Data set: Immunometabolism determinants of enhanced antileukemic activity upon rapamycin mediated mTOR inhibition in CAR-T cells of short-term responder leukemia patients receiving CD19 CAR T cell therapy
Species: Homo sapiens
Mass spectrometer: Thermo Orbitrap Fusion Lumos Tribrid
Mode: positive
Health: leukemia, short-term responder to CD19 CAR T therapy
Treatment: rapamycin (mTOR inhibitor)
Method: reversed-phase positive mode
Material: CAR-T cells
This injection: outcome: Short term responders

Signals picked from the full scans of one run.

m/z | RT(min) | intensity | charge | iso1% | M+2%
361.0830 | 9.13 | 1.0e6 | - | - | -
293.0291 | 9.13 | 9.0e5 | - | - | -
232.0589 | 9.13 | 7.0e5 | - | - | -
356.0795 | 9.13 | 6.9e5 | - | - | -
140.0682 | 9.13 | 6.7e5 | - | - | -
181.0642 | 9.13 | 6.4e5 | - | - | -
304.0870 | 9.13 | 6.4e5 | - | - | -
365.0936 | 9.13 | 6.2e5 | - | - | -
265.0339 | 9.13 | 5.7e5 | - | - | -
125.5383 | 9.13 | 5.0e5 | - | - | -
342.1069 | 9.13 | 4.7e5 | - | - | -
134.0714 | 9.13 | 4.6e5 | - | - | -
479.2104 | 9.13 | 4.4e5 | - | - | -
363.0784 | 9.13 | 4.2e5 | - | - | -
259.0936 | 9.13 | 3.7e5 | - | - | -
252.0270 | 9.13 | 3.7e5 | - | - | -
289.0346 | 9.13 | 3.5e5 | - | - | -
500.1571 | 9.13 | 3.5e5 | - | - | -
532.1342 | 9.13 | 3.5e5 | 1 | 41 | -
313.0818 | 9.13 | 3.4e5 | - | - | -
116.0609 | 9.13 | 3.3e5 | - | - | -
357.0870 | 9.13 | 3.2e5 | - | - | -
360.0802 | 9.13 | 3.0e5 | - | - | -
509.1490 | 9.13 | 2.9e5 | - | - | -
174.0640 | 9.13 | 2.9e5 | - | - | -
354.0802 | 9.13 | 2.9e5 | - | - | -
348.1240 | 9.15 | 4.5e5 | - | - | -
223.0490 | 9.15 | 3.8e5 | - | - | -
224.0075 | 9.15 | 3.4e5 | - | - | -
302.1963 | 9.15 | 3.1e5 | - | - | -
366.0946 | 9.15 | 3.0e5 | - | - | -
286.0764 | 9.15 | 2.9e5 | - | - | -
394.0513 | 9.16 | 3.9e5 | - | - | -
409.1375 | 9.16 | 3.8e5 | - | - | -
216.0813 | 9.16 | 2.9e5 | - | - | -
138.0913 | 9.18 | 6.5e5 | - | - | -
274.0497 | 9.18 | 3.2e5 | - | - | -
125.9862 | 9.24 | 6.8e5 | - | - | -
138.0913 | 9.24 | 6.6e5 | - | - | -
132.0035 | 9.26 | 4.3e5 | - | - | -
